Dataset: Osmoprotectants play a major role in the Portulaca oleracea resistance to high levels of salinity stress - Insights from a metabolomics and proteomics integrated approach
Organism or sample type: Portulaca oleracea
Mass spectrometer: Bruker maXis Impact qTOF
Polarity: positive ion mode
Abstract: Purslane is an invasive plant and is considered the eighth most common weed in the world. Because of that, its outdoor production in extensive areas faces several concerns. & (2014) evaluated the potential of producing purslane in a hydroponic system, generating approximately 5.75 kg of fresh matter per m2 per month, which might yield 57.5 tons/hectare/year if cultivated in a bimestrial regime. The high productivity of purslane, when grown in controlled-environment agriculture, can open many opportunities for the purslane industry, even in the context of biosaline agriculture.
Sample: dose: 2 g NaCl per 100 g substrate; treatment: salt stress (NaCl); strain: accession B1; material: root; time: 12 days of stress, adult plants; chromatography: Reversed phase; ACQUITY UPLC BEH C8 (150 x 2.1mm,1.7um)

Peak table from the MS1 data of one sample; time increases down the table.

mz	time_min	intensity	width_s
739.537	8.25	9.4e2	29
894.317	8.26	8.8e2	27
777.898	8.26	8.7e2	18
781.060	8.26	8.6e2	3
855.622	8.26	8.3e2	6
662.149	8.26	7.4e2	6
598.432	8.27	1.3e3	16
345.133	8.27	1.0e3	4
763.604	8.27	7.9e2	7
583.453	8.28	9.5e2	11
588.498	8.28	9.1e2	7
810.080	8.28	7.5e2	13
308.194	8.28	9.2e2	9
723.017	8.28	8.7e2	5
471.796	8.29	1.6e3	10
568.423	8.29	8.7e2	6
701.179	8.29	8.0e2	6
313.274	8.29	7.3e2	6
734.665	8.31	9.7e2	11
567.476	8.32	7.4e2	6
482.406	8.33	1.1e3	19
712.683	8.33	1.1e3	13
722.517	8.33	9.8e2	21
720.190	8.33	9.0e2	2
855.958	8.33	8.0e2	3
530.465	8.33	1.4e3	15
567.418	8.33	1.4e3	13
486.306	8.33	9.6e2	3
954.686	8.34	9.5e2	6
751.540	8.34	9.5e2	5
359.316	8.34	8.6e2	9
495.834	8.34	8.4e2	8
870.696	8.35	1.2e3	26
839.103	8.35	8.6e2	10
739.204	8.35	7.5e2	3
925.663	8.36	1.2e3	14
353.267	8.36	1.1e3	62
719.856	8.36	8.7e2	6
983.706	8.37	7.5e2	3
1013.227	8.38	8.4e2	6
955.185	8.38	8.5e2	8
752.037	8.38	7.4e2	4
345.136	8.39	1.2e3	8
816.927	8.39	9.0e2	32
896.642	8.40	8.2e2	23
327.078	8.40	8.2e2	18
855.622	8.42	8.6e2	14
1012.727	8.42	8.6e2	7
810.082	8.42	8.0e2	7
1099.786	8.42	7.8e2	5
682.671	8.42	7.6e2	5
354.284	8.43	9.7e2	20
367.114	8.44	9.3e2	15
509.851	8.44	7.9e2	6
926.163	8.45	7.3e2	8
758.556	8.47	1.0e3	14
458.263	8.47	8.2e2	5
642.804	8.47	7.5e2	4
371.229	8.47	7.3e2	9
473.829	8.47	1.1e3	69
662.150	8.48	7.3e2	7
1013.228	8.50	9.4e2	5
955.185	8.50	8.0e2	4
874.969	8.50	8.0e2	15
839.101	8.50	7.5e2	12
300.896	8.51	1.3e3	37
306.894	8.51	9.6e2	45
623.030	8.52	8.6e2	6
1041.746	8.52	7.8e2	21
406.330	8.52	7.6e2	7
433.333	8.52	1.0e3	12
758.221	8.52	8.1e2	7
809.581	8.53	8.5e2	3
1012.727	8.53	8.2e2	9
923.012	8.55	1.2e3	105
797.578	8.55	7.5e2	6
897.648	8.57	9.1e2	3
778.568	8.57	9.2e2	20
642.803	8.57	7.9e2	6
894.655	8.57	7.9e2	4
294.878	8.57	7.6e2	8
453.785	8.58	1.2e3	8
855.957	8.58	8.3e2	3
664.466	8.58	8.3e2	25
720.524	8.59	1.0e3	13
867.620	8.60	9.6e2	49
431.242	8.60	8.8e2	20
549.409	8.60	7.6e2	9
489.806	8.61	1.4e3	13
495.834	8.61	1.2e3	3
531.852	8.61	1.0e3	4
797.246	8.61	8.3e2	2
925.665	8.62	8.6e2	6
751.540	8.62	1.2e3	61
780.557	8.62	1.0e3	15
719.856	8.63	1.0e3	11
897.143	8.63	9.6e2	11
312.987	8.65	8.7e2	4
367.114	8.65	8.3e2	4
781.059	8.65	7.4e2	15
